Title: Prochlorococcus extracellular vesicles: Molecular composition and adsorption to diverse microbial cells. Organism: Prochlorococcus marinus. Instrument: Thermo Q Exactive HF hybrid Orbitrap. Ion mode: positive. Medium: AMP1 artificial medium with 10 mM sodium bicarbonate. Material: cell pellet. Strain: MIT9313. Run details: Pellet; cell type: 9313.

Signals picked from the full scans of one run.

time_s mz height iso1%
1271 87.092 3.0e5 -
1271 267.976 1.3e5 25
1271 319.937 7.0e4 -
1271 223.954 6.9e4 -
1271 104.090 6.8e4 -
1273 223.021 1.9e5 -
1273 136.946 7.0e4 -
1275 221.023 6.2e5 -
1275 128.118 1.8e5 -
1275 238.951 1.2e5 28
1276 237.954 1.0e5 -
1277 202.918 1.7e5 -
1277 303.959 1.2e5 -
1280 244.191 7.7e4 -
1282 384.872 7.4e4 -
1283 153.113 1.6e5 -
1283 239.149 1.3e5 -
1283 300.202 1.0e5 -
1289 300.903 1.1e5 -
1290 242.910 1.1e5 -
1292 176.093 4.9e5 -
1292 87.067 6.6e4 -
1294 464.845 7.1e4 -
1295 128.118 2.5e5 -
1295 165.077 9.5e4 -
1295 220.953 1.1e5 -
1295 366.874 7.9e4 -
1296 261.946 1.5e5 -
1296 288.924 8.6e4 -
1296 180.160 7.3e4 -
1297 219.956 9.6e4 -
1298 156.088 7.6e4 -
1298 293.909 7.2e4 -
1299 108.056 2.2e5 -
1299 285.961 1.2e5 -
1299 120.056 8.9e4 -
1300 219.989 7.2e5 -
1300 218.955 3.6e5 -
1300 94.547 1.0e5 -
1300 434.869 8.9e4 -
1300 408.889 6.7e4 -
1300 450.845 6.6e4 -
1303 286.924 1.6e5 -
1304 368.897 2.1e5 -
1304 139.061 8.6e4 -
1306 244.935 2.2e5 -
1306 220.990 1.8e5 -
1307 369.898 8.3e4 -
1310 370.894 9.5e4 -
1311 302.925 2.4e5 -
1311 154.990 9.2e4 -
1311 102.075 7.1e4 -
1312 207.992 6.6e4 -
1315 221.987 1.9e5 -
1315 91.051 8.9e4 -
1315 344.228 8.5e4 -
1318 141.066 5.2e5 -
1318 114.067 5.2e5 -
1318 100.051 4.9e5 -
1318 149.082 3.2e5 -
1318 156.077 3.2e5 -
1318 129.066 3.1e5 -
1318 167.093 2.6e5 -
1318 104.082 2.6e5 -
1318 155.093 2.4e5 -
1318 138.055 2.2e5 -
1318 115.051 1.9e5 -
1318 100.040 1.5e5 -
1318 116.071 1.2e5 -
1318 171.088 1.2e5 -
1318 85.051 1.0e5 -
1318 112.076 9.5e4 -
1318 169.072 8.9e4 -
1318 160.133 8.3e4 -
1318 118.062 8.2e4 -
1318 209.103 8.0e4 -
1318 89.035 7.2e4 -
1319 239.964 7.1e4 -
1320 111.056 5.2e5 -
1320 151.098 3.0e5 -
1320 132.077 2.5e5 -
1320 84.056 2.3e5 -
1320 89.072 2.2e5 -
1320 131.118 1.8e5 -
1320 170.129 1.6e5 -
1320 186.124 1.5e5 -
1320 139.087 1.5e5 -
1320 158.129 1.5e5 -
1320 183.124 1.4e5 -
1320 180.061 1.3e5 -
1320 152.118 1.3e5 -
1320 185.103 1.3e5 -
1320 182.129 1.1e5 -
1320 183.113 8.3e4 -
1320 194.104 7.4e4 -
1320 155.129 6.8e4 -
1320 140.118 6.6e4 -
1320 186.087 6.6e4 -
1321 126.103 7.5e5 -
1321 130.098 7.2e5 -
1321 127.087 7.0e5 -
1321 153.113 6.2e5 -
1321 131.082 6.2e5 -
1321 115.087 5.8e5 -
1321 154.097 5.7e5 -
1321 146.092 5.3e5 -
1321 128.082 5.1e5 -
1321 100.087 4.6e5 -
1321 102.067 4.6e5 -
1321 144.113 4.1e5 -
1321 170.092 4.0e5 -
1321 142.098 3.9e5 -
1321 157.108 3.9e5 -
1321 116.082 3.8e5 -
1321 168.113 3.8e5 -
1321 109.076 3.8e5 -
1321 152.082 3.5e5 -
1321 129.102 3.4e5 -
1321 144.077 3.4e5 -
1321 156.113 3.3e5 -
1321 166.097 3.0e5 -
1321 113.108 3.0e5 -
1321 184.108 3.0e5 -
1321 169.108 2.8e5 -
1321 127.050 2.8e5 -
1321 153.077 2.8e5 -
1321 100.076 2.7e5 -
1321 158.092 2.6e5 -
1321 127.062 2.6e5 -
1321 171.124 2.5e5 -
1321 128.118 2.4e5 -
1321 181.108 2.4e5 -
1321 88.088 2.3e5 -
1321 139.098 2.3e5 -
1321 155.081 2.2e5 -
1321 172.108 2.1e5 -
1321 179.093 2.1e5 -
1321 157.097 2.0e5 -
1321 159.113 2.0e5 -
1321 138.103 2.0e5 -
1321 99.092 2.0e5 -
1321 99.067 1.9e5 -
1321 146.118 1.9e5 -
1321 150.103 1.9e5 -
1321 128.071 1.7e5 -
1321 197.103 1.7e5 -
1321 193.109 1.6e5 -
1321 169.097 1.6e5 -
1321 127.098 1.5e5 -
1321 141.077 1.5e5 -
1321 106.087 1.5e5 -
1321 168.077 1.4e5 -
1321 182.092 1.4e5 -
1321 117.103 1.4e5 -
1321 198.124 1.4e5 -
1321 101.108 1.3e5 -
1321 159.077 1.2e5 -
1321 183.088 1.2e5 -
1321 154.072 1.2e5 -
1321 196.108 1.1e5 -
1321 165.114 1.1e5 -
1321 101.035 1.1e5 -
1321 115.123 9.2e4 -
1321 167.129 8.9e4 -
1321 207.124 8.8e4 -
1321 102.055 8.8e4 -
1321 191.093 8.7e4 -
1321 180.113 7.7e4 -
1321 113.082 7.7e4 -
1321 155.118 7.6e4 -
1321 167.082 7.1e4 -
1323 300.202 1.3e5 -
1323 178.098 1.0e5 -
1323 187.144 6.9e4 -
1324 239.149 2.7e5 -
1324 223.987 1.6e5 -
1324 256.175 1.3e5 -
1324 170.117 1.3e5 -
1324 188.128 8.9e4 -
1324 283.175 7.4e4 -
1324 142.123 7.3e4 -
1325 103.051 1.2e5 -
1325 304.922 1.2e5 -
1325 289.958 1.1e5 -
1325 246.932 7.2e4 -
1325 222.024 1.6e5 -
1325 195.974 1.5e5 -
1325 303.926 1.1e5 -
1327 228.069 8.1e4 -
1328 237.001 1.6e5 -
1334 284.927 5.6e5 28
1334 350.899 3.5e5 28
1334 416.870 2.6e5 -
1334 260.912 1.3e5 -
1334 540.833 7.1e4 -
1335 632.784 8.0e4 -
1335 418.869 7.0e4 -
1338 129.077 2.2e5 -
1338 548.815 9.9e4 -
1338 656.776 7.3e4 -
1339 137.984 6.0e5 -
1339 165.071 4.3e5 -
1339 150.001 2.1e5 -
1339 760.741 7.7e4 -
1339 720.751 7.4e4 -
1340 191.028 1.3e5 -
1340 96.958 8.9e4 -
1340 142.948 8.6e4 -
1340 115.095 7.0e4 -
1340 138.066 3.8e5 -
1340 163.133 2.6e5 -
1340 174.947 1.1e5 -
1340 230.916 9.8e4 -
1340 163.123 9.6e4 -
1340 146.926 8.7e4 -
1341 87.056 6.3e5 -
1341 136.950 3.6e5 -
1341 162.929 2.0e5 -
1341 215.973 1.9e5 -
1341 164.930 1.6e5 -
1341 216.936 1.0e5 -
1341 267.930 9.2e4 -
1341 191.104 9.1e4 -
1341 189.994 6.6e4 -
1342 227.970 6.9e5 13
1342 203.956 6.7e5 -
1342 214.939 6.4e5 -
1342 148.967 4.1e5 -
1342 163.996 2.9e5 -
1342 179.010 2.6e5 -
1342 177.976 2.4e5 -
1342 184.920 2.0e5 -
1342 134.071 1.9e5 -
1342 188.960 1.7e5 -
1342 352.896 1.3e5 -
1342 522.836 1.2e5 -
1342 150.965 7.3e4 -
1343 482.842 2.0e5 36
1343 243.948 1.9e5 -
1343 256.929 1.5e5 -
1343 126.078 1.2e5 -
1343 94.547 1.1e5 -
1343 417.872 1.0e5 -
1343 352.875 9.4e4 -
1343 412.885 8.2e4 -
1343 694.772 7.3e4 -
1344 374.857 5.6e5 -
1344 250.892 3.1e5 -
1344 571.811 2.9e5 -
1344 163.000 2.5e5 -
1344 290.884 2.5e5 -
1344 348.878 2.0e5 -
1344 374.891 1.7e5 -
1344 386.875 1.5e5 -
1344 356.856 1.4e5 -
1344 654.778 1.3e5 -
1344 396.848 1.3e5 -
1344 255.932 1.2e5 -
1344 231.950 1.0e5 -
1344 334.874 8.5e4 -
1345 638.778 1.8e5 -
1345 186.912 1.5e5 -
1345 86.084 1.4e5 -
1345 268.926 1.4e5 -
1345 478.858 1.3e5 -
1346 226.904 2.8e5 -
1346 173.078 1.6e5 -
1346 98.061 1.5e5 -
1346 545.831 1.5e5 -
1346 536.166 1.4e5 -
1346 266.897 1.4e5 -
1347 466.842 4.7e5 -
1347 360.896 4.3e5 -
1347 182.140 2.5e5 -
1347 440.829 2.4e5 -
1347 333.902 2.3e5 -
1347 492.838 1.5e5 -
1347 123.075 1.5e5 -
1347 760.753 1.4e5 -
1347 588.807 1.2e5 -
1348 400.870 4.2e5 -
1348 242.914 3.3e5 -
1348 546.794 3.1e5 -
1348 586.786 1.9e5 -
1348 105.066 1.8e5 -
1348 425.853 9.6e4 -
1349 677.776 2.0e5 -
1350 544.829 7.5e5 -
1350 129.332 3.3e5 -
1350 123.055 1.9e5 -
1350 373.894 1.5e5 -
1350 303.909 8.8e4 -
1350 258.941 7.2e4 -
1350 414.850 4.8e5 -
1350 652.758 3.0e5 -
1350 334.898 2.6e5 -
1350 442.863 2.6e5 -
1350 454.842 2.6e5 -
1350 122.547 2.4e5 -
1350 506.835 2.2e5 -
1351 465.846 6.1e5 -
1351 610.804 5.7e5 25
1351 438.865 5.0e5 -
1351 532.813 3.0e5 -
1351 505.839 2.5e5 -
1351 294.924 1.8e5 -
1351 102.034 1.7e5 -
1351 319.895 1.3e5 -
1351 303.900 1.0e5 -
1352 399.874 4.6e5 -
1352 572.807 3.1e5 -
1352 213.939 2.0e5 -
1352 134.071 1.7e5 -
1352 697.322 1.3e5 -
1353 480.822 2.1e5 -
1353 790.822 9.8e4 -
1354 868.800 1.0e5 -
1354 887.268 9.9e4 -
1355 426.868 7.8e5 -
1355 510.889 4.7e5 -
1355 782.737 4.6e5 -
1355 422.885 3.0e5 -
1355 847.248 1.2e5 -
1355 828.740 1.2e5 -
1356 444.905 3.0e5 -
1356 400.889 2.0e5 -
1356 867.258 1.2e5 -
1357 762.834 1.9e5 -
1358 443.904 4.9e5 -
1358 527.835 1.9e5 -
1358 528.852 1.9e5 -
1359 759.823 3.2e5 -
1359 95.044 2.9e5 -
1359 825.268 1.1e5 -
1359 643.838 6.3e5 -
1359 128.878 1.1e5 -
1360 128.576 5.3e5 -
1360 129.332 4.6e5 -
1360 355.929 4.4e5 -
1360 305.157 2.7e5 -
1360 719.304 2.2e5 -
1361 293.955 3.3e5 -
1361 292.920 2.8e5 -
1361 686.331 2.6e5 -
1361 796.241 2.5e5 -
1361 568.842 2.3e5 -
1361 792.793 2.1e5 -
1361 581.838 1.9e5 -
1361 858.237 1.2e5 -
1361 123.055 8.2e4 -
1362 168.113 7.8e5 -
1362 217.104 6.7e5 -
1362 234.077 6.4e5 -
1362 140.068 6.1e5 -
1362 113.108 5.9e5 -
1362 541.818 5.5e5 -
1362 398.841 5.1e5 -
1362 332.869 4.8e5 -
1362 896.286 4.8e5 -
1362 638.834 4.6e5 -
1362 115.087 4.5e5 -
1362 153.063 4.5e5 -
1362 142.097 4.4e5 -
1362 226.904 4.4e5 -
1362 99.092 4.3e5 -
1362 816.249 2.9e5 66
1362 150.103 2.9e5 -
1362 212.033 2.9e5 -
1362 741.286 2.4e5 -
1362 814.276 2.4e5 -
1362 319.894 2.0e5 -
1362 750.304 2.0e5 -
1362 156.077 1.3e5 -
1363 790.322 3.4e5 -
1363 224.033 3.0e5 -
1363 788.760 2.2e5 -
1363 794.266 1.3e5 -
1363 856.768 9.0e4 -
1364 532.833 4.0e5 -
1364 598.816 3.8e5 -
1364 360.923 3.0e5 -
1364 836.258 2.2e5 -
1364 128.876 1.5e5 -
1365 280.923 6.1e5 -
1365 532.870 5.7e5 -
1365 102.975 4.9e5 -
1365 209.942 4.6e5 -
1365 867.760 2.6e5 -
1365 818.222 2.3e5 -
1365 615.287 8.8e4 -
1366 849.222 2.5e5 -
1367 817.721 7.1e5 -
1367 678.816 4.2e5 -
1367 827.239 3.4e5 -
1367 590.854 2.5e5 -
1367 814.778 2.2e5 -
1367 784.781 1.8e5 -
1368 615.815 6.7e5 -
1368 315.906 5.7e5 -
1368 576.834 5.2e5 -
